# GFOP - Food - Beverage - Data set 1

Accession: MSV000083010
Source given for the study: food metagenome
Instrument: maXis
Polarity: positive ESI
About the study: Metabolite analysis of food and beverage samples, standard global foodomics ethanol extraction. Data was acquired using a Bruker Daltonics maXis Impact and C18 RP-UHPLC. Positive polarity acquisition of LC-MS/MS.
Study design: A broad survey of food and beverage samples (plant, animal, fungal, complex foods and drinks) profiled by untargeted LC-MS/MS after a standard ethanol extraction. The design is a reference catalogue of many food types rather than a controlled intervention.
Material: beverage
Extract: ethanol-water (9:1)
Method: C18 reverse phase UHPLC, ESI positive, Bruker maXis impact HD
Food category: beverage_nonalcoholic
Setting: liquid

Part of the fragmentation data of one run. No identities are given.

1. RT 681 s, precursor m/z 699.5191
strong (>30%): 699.518
medium (5-30%): 99.079 319.225 321.240 381.299 383.326 407.320 409.327 423.312 445.296 611.483 615.496 697.491
weak (<5%): 205.144

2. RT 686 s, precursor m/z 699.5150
strong (>30%): 699.516
medium (5-30%): 317.214 331.262 383.313
weak (<5%): 179.139 184.073 291.191 303.231 319.221 369.309 384.320 407.317 409.336 417.259 423.310 471.305 583.435 611.454 612.471

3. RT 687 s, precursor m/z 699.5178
strong (>30%): 699.517
medium (5-30%): 291.192 303.234 317.209 331.263 383.316
weak (<5%): 179.144 293.212 318.213 355.287 384.317 407.313 409.334 417.262 419.276 443.271 445.293 583.427 611.465 612.469 697.494

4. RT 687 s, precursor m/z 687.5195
strong (>30%): 687.519
medium (5-30%): 184.072 259.174 287.198 293.212 305.208 319.224 383.318 411.350 412.343 599.458 600.458 684.545 685.544
weak (<5%): 279.191 409.330 493.423 685.438

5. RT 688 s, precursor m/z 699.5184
strong (>30%): 699.517
medium (5-30%): 303.231 317.209 331.264 383.318 443.277 611.465
weak (<5%): 109.099 291.189 303.268 318.210 319.225 332.267 384.324 407.321 409.333 421.295 445.300 612.459 613.473 615.488 697.500

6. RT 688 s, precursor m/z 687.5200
strong (>30%): 687.517
medium (5-30%): 259.174 319.226 445.289 599.468 600.468 684.543
weak (<5%): 95.084 287.204 293.207 369.299 383.314 391.280 411.350 431.278 577.488 683.545 685.535

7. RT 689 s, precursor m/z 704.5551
strong (>30%): 701.529 702.536
medium (5-30%): 303.232 304.233 319.219 331.265 383.315 409.332 445.289 613.479 704.561
weak (<5%): 145.100 184.070 318.213 332.267 355.284 384.320 405.307 407.318 411.352 615.498 700.519

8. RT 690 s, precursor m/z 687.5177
strong (>30%): 687.517
medium (5-30%): 259.174 287.203 319.225 369.302 383.315 445.292 447.303 599.462 684.539
weak (<5%): 145.084 279.192 320.227 321.234 384.323 407.315 409.320 411.345 446.289 600.463 685.514 685.558

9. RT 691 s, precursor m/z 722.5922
strong (>30%): 317.208 409.331 443.272 637.478
medium (5-30%): 135.117 277.216 318.215 383.310 410.329 411.337 421.293 615.490 638.481 719.544

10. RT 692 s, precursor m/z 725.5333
strong (>30%): 725.534
medium (5-30%): 303.229 317.207 318.214 409.327 443.278 637.482 638.491
weak (<5%): 184.074 261.221 331.267 359.257 369.296 407.315 410.340 421.297 444.277 445.291 639.494 640.485

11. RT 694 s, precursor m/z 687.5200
strong (>30%): 687.516
medium (5-30%): 184.075 287.204 309.205 319.225 383.316 599.469 601.484
weak (<5%): 135.117 251.203 259.172 288.206 289.194 291.194 320.228 355.283 369.297 395.316 411.341 431.277 445.295 600.467

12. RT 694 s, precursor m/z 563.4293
strong (>30%): 563.428
medium (5-30%): 113.098 211.204 299.226 369.296 467.408 489.396
